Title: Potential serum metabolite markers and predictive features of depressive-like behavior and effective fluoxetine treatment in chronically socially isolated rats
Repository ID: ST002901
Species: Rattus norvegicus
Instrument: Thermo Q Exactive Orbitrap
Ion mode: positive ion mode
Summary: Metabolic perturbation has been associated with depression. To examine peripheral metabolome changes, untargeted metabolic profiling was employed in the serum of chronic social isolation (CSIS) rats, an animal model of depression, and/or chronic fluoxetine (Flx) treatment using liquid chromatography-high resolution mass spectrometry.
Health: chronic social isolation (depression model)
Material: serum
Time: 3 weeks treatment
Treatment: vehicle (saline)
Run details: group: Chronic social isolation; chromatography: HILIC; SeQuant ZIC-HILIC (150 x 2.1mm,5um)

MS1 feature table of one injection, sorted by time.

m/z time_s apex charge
337.162 350 2.8e4 -
89.071 350 2.4e4 -
292.119 350 1.9e4 -
226.164 350 1.9e4 -
414.357 353 6.1e5 1
127.050 353 3.8e5 -
412.341 353 2.5e5 1
384.310 353 7.2e4 -
85.026 353 3.8e4 -
126.066 353 1.9e4 -
531.309 356 4.6e5 1
422.325 356 4.1e5 1
514.282 356 3.0e5 1
394.294 356 2.4e5 1
253.118 356 1.1e5 -
135.091 356 5.2e4 -
196.133 356 3.4e4 -
124.100 356 3.3e4 -
123.099 356 2.3e4 -
402.211 360 6.9e5 1
147.091 360 5.3e5 -
396.310 360 4.7e5 1
386.325 360 4.2e5 1
181.079 360 2.6e5 -
63.274 360 2.0e5 -
209.128 360 6.2e4 -
270.205 360 3.2e4 -
103.054 360 2.6e4 -
190.049 363 9.7e5 1
271.092 363 7.7e5 -
130.050 363 3.0e5 -
492.185 363 2.2e5 -
102.128 363 2.1e5 -
146.117 363 1.2e5 -
185.070 363 1.2e5 -
154.122 363 9.4e4 -
61.028 363 3.3e4 -
141.066 363 3.3e4 -
338.117 363 2.3e4 -
219.097 366 1.4e6 1
301.171 366 1.4e6 1
368.278 366 1.2e6 1
276.143 366 8.6e5 1
113.107 366 7.4e5 1
116.070 366 6.2e5 -
316.136 366 5.3e5 1
174.112 366 5.1e5 -
303.070 366 4.2e5 1
128.107 366 3.9e5 1
105.042 366 3.0e5 -
308.221 366 2.6e5 -
127.039 366 2.4e5 -
325.052 366 1.9e5 -
258.133 366 1.8e5 -
356.278 366 1.4e5 -
184.060 366 1.3e5 -
230.138 366 1.2e5 -
118.122 366 1.2e5 -
238.074 366 9.3e4 -
73.537 366 8.0e4 -
220.081 366 6.3e4 -
156.065 366 6.1e4 -
300.168 366 5.9e4 -
202.070 366 5.8e4 -
242.082 366 5.2e4 -
248.148 366 4.4e4 -
315.094 366 4.3e4 -
198.112 366 4.2e4 -
283.160 366 3.9e4 -
167.118 366 3.9e4 -
181.129 366 3.0e4 -
181.133 366 2.0e4 -
132.102 369 1.4e6 -
84.057 369 8.1e5 -
83.058 369 8.0e5 -
74.096 369 5.2e5 -
358.294 369 3.6e5 -
79.029 369 3.1e5 -
365.191 369 2.1e5 -
458.168 369 1.1e5 -
365.152 369 6.1e4 -
366.263 369 5.8e4 -
228.159 369 5.1e4 -
81.042 369 4.5e4 -
168.123 369 3.3e4 -
71.060 369 3.1e4 -
79.990 369 2.4e4 -
214.143 369 2.2e4 -
342.263 373 6.5e5 1
221.128 373 9.3e4 -
168.101 373 8.4e4 -
202.143 373 8.0e4 -
109.071 373 3.0e4 -
298.345 373 2.4e4 -
183.988 373 1.9e4 -
176.128 376 1.1e6 -
150.091 376 3.0e5 -
156.138 376 1.5e5 -
373.109 376 1.5e5 -
186.067 376 1.4e5 -
